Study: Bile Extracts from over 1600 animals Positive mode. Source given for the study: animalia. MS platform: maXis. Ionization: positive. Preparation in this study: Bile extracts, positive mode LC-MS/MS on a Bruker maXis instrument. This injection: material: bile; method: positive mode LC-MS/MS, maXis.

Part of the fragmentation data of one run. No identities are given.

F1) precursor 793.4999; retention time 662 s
strong (>30%): 357.164 725.508
medium (5-30%): 339.151 358.166 369.352 726.509 727.511
weak (<5%): 147.116 359.170 725.330

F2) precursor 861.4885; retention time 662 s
strong (>30%): 357.163 725.509 726.520
medium (5-30%): 339.156 358.167 369.344 727.509
weak (<5%): 340.166 359.176 725.359

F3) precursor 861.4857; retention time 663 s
strong (>30%): 357.163 725.509 726.516
medium (5-30%): 339.157 358.169 369.350 727.511
weak (<5%): 725.359

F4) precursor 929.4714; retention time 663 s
strong (>30%): 357.162 725.508 726.508
medium (5-30%): 358.167 727.521 793.503 861.493
weak (<5%): 158.961 226.947 339.151 379.137 793.455 794.504 861.428

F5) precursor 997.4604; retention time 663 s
strong (>30%): 357.165 725.504 726.508
medium (5-30%): 226.950 358.156 726.407 727.524 793.508 861.490 862.476
weak (<5%): 158.963 339.150 437.194 726.350 727.472 728.525 793.457 794.497

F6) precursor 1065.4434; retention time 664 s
strong (>30%): 725.512 726.516
medium (5-30%): 226.952 357.163 358.161 725.346 725.423 726.474 727.476 727.518 793.498 794.481 861.487 862.444
weak (<5%): 135.002 357.100 726.403 861.385

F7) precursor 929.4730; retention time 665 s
strong (>30%): 357.164 725.505 726.511
medium (5-30%): 226.951 339.152 358.174 369.345 727.512
weak (<5%): 793.511 794.482 861.482 862.488

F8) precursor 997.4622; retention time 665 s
strong (>30%): 357.165 725.507 726.510
medium (5-30%): 226.948 358.171 725.373 727.513 793.482 793.518 861.424 861.480
weak (<5%): 337.097 339.124 339.160 725.320 726.349 727.424 728.516

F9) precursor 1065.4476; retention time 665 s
strong (>30%): 357.162 725.509 726.510
medium (5-30%): 226.944 358.161 725.400 726.394 727.503 793.500 794.528 861.477 862.473 862.527
weak (<5%): 109.090 226.911 430.926 728.490 794.481

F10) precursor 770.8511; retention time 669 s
strong (>30%): 226.953
medium (5-30%): 158.966 183.064 294.935 362.928
weak (<5%): 159.971 228.956 405.248 405.271 430.909

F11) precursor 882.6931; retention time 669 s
strong (>30%): 200.954 226.952 270.978
medium (5-30%): 158.961 189.168 335.215 336.932 357.169 406.905 407.966 446.904 473.927 477.011 597.493 663.592 725.506 750.944 879.716

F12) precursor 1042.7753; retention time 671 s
strong (>30%): 226.951 362.925 430.912
medium (5-30%): 158.961 226.894 278.870 294.933 357.167 362.867 363.928 498.898 566.890 566.970 634.871
weak (<5%): 270.988 295.943 499.894 566.808

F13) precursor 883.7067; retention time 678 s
strong (>30%): 226.954 270.978 883.706
medium (5-30%): 135.005 155.936 158.964 200.954 270.905 294.929 310.975 336.911 362.931 404.916 406.934 406.966 408.900 472.844 474.938

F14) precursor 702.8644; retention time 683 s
strong (>30%): 226.951 335.181
medium (5-30%): 158.965 294.941 336.184
weak (<5%): 227.958 335.123 362.926 430.917

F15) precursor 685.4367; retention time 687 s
strong (>30%): 685.440
medium (5-30%): 95.093 175.154 215.065 226.947 277.181 280.105 295.168 317.180 320.180 682.614 683.471 683.566 683.641 683.694

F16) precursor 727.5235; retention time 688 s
strong (>30%): 339.150 357.167 358.166 685.434 727.519
medium (5-30%): 109.098 158.963 225.149 250.988 339.078 340.166 593.497 594.486 657.552 660.574 686.387 687.435 725.509

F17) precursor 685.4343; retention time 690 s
strong (>30%): 685.437
medium (5-30%): 139.036 158.963 226.951 277.184 319.182 349.042 618.572 666.622 683.619
weak (<5%): 162.046 249.201 343.238 499.481 543.255 587.562 623.037

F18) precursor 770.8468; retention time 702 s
strong (>30%): 226.952
medium (5-30%): 158.963 294.934 362.923 430.909 700.588
weak (<5%): 227.949 699.573

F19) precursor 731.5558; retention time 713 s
strong (>30%): 363.213 364.214 731.553
medium (5-30%): 226.952
weak (<5%): 158.960 306.893 361.240 362.250 363.108 377.231 729.529

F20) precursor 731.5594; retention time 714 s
strong (>30%): 363.212 731.557
medium (5-30%): 158.964 226.952 361.230 363.147 364.219
weak (<5%): 365.214 687.417 729.512

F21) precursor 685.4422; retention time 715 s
strong (>30%): 319.185
medium (5-30%): 320.191
weak (<5%): 226.950 317.173 320.151

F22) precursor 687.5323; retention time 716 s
strong (>30%): 319.185 687.530
medium (5-30%): 320.189 685.360 685.435
weak (<5%): 226.956 321.186

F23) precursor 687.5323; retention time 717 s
strong (>30%): 319.186 687.530
medium (5-30%): 320.190 685.438

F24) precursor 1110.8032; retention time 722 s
strong (>30%): 226.952 362.922 430.915 498.905 566.888
medium (5-30%): 135.005 158.960 294.908 294.945 362.853 363.902 430.849 566.814 567.891 634.878 702.870 770.833 773.778

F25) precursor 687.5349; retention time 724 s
strong (>30%): 319.188 685.431
medium (5-30%): 226.955 281.001 320.191 348.992
weak (<5%): 184.058 200.947 243.943 268.906 291.905 319.121 336.923 467.397 685.595

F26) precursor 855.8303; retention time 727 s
strong (>30%): 226.951
medium (5-30%): 134.999 158.968 174.962 200.950 243.936 270.981 294.937 310.922 311.922 362.928 378.911 379.927 446.916 447.897 457.326 458.327 671.437

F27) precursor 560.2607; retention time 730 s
strong (>30%): 560.263
medium (5-30%): 158.963 558.229
weak (<5%): 142.938 200.956 216.923 218.917 226.928 226.957 271.904

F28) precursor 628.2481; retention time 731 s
strong (>30%): 560.262 561.264
medium (5-30%): 158.968 200.950 226.954 558.241 560.166 562.203 562.269
weak (<5%): 218.920 559.257 563.275

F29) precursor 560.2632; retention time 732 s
strong (>30%): 560.263
weak (<5%): 158.969 216.924 218.923 226.952 558.252

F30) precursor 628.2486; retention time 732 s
strong (>30%): 560.263 561.267
medium (5-30%): 226.951 562.269
weak (<5%): 558.246

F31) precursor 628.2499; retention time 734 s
strong (>30%): 226.951 560.264 561.261
medium (5-30%): 158.967 216.922 218.920 560.163 562.256
weak (<5%): 158.940 200.952 563.282

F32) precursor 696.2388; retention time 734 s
strong (>30%): 226.952 560.260
medium (5-30%): 158.965 200.955 216.921 218.922 352.899 362.921 420.885 514.460 561.269 562.263
weak (<5%): 227.957 228.946 294.944 354.882 563.270 638.454

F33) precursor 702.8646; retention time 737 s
strong (>30%): 226.951
medium (5-30%): 158.965 184.074 362.926
weak (<5%): 294.938

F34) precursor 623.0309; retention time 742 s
strong (>30%): 477.990 540.005 623.027
medium (5-30%): 269.928 289.938 290.921 331.951 353.960 371.971 393.971 395.962 413.977 415.957 455.987 475.989 478.987 540.990 558.019

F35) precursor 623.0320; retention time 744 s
strong (>30%): 393.965 477.985 540.002 558.021 623.030
medium (5-30%): 247.936 269.937 289.941 290.934 309.957 331.951 351.960 395.970 413.979 415.981 455.988 475.995 541.006

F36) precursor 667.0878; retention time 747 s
strong (>30%): 622.024
medium (5-30%): 104.117 184.071 202.098 266.929 273.967 283.023 289.946 318.877 334.955 453.770 539.994 621.885 622.951 623.044

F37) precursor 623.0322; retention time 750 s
strong (>30%): 477.990 540.004 558.011 623.031
medium (5-30%): 287.948 289.941 291.936 331.954 351.958 353.954 354.946 393.969 413.978 415.971 455.988 457.987 475.993 541.011

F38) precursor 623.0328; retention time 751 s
strong (>30%): 477.988 540.007 558.017 623.032
medium (5-30%): 269.939 287.947 289.942 311.947 331.958 351.961 353.950 393.970 413.979 415.970 455.990 457.983 475.994 541.010

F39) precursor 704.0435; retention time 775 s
strong (>30%): 644.016
medium (5-30%): 336.964 375.189 493.911 539.965 602.025 622.032 643.805 644.999 645.029

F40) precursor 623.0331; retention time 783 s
strong (>30%): 477.989 540.007 558.016 623.032
medium (5-30%): 287.945 289.945 290.927 329.958 331.954 351.956 393.971 395.969 413.979 415.973 455.988 457.983 475.993 541.007

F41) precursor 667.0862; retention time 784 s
strong (>30%): 622.029
medium (5-30%): 122.003 359.997 393.964 540.008 558.015 621.812 623.039 624.006

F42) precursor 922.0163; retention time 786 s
strong (>30%): 922.015
medium (5-30%): 301.142 644.013 790.009
weak (<5%): 302.165 671.715

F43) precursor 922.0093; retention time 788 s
strong (>30%): 922.022
medium (5-30%): 301.107 301.142 622.034
weak (<5%): 302.143 349.037 748.689

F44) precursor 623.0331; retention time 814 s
strong (>30%): 477.990 540.007 558.017 623.033
medium (5-30%): 289.941 331.954 351.958 353.955 393.968 413.978 415.975 455.990 457.985 475.993 478.984 541.012
weak (<5%): 269.939 290.924

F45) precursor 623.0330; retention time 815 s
strong (>30%): 477.989 540.006 558.017 623.032
medium (5-30%): 289.942 290.929 329.957 331.954 351.959 353.954 393.971 395.968 413.976 415.974 455.989 457.983 475.993 541.006

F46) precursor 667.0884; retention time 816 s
strong (>30%): 622.029
medium (5-30%): 287.944 338.205 392.751 415.957 429.929 539.992 621.907 621.960 623.002 623.037 641.023

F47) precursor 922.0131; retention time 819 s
strong (>30%): 922.001
medium (5-30%): 301.144 302.147 789.981
weak (<5%): 677.984

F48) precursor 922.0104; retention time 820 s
strong (>30%): 922.023
medium (5-30%): 301.140 453.944
weak (<5%): 115.041 237.150 301.044 554.738 677.973 678.934
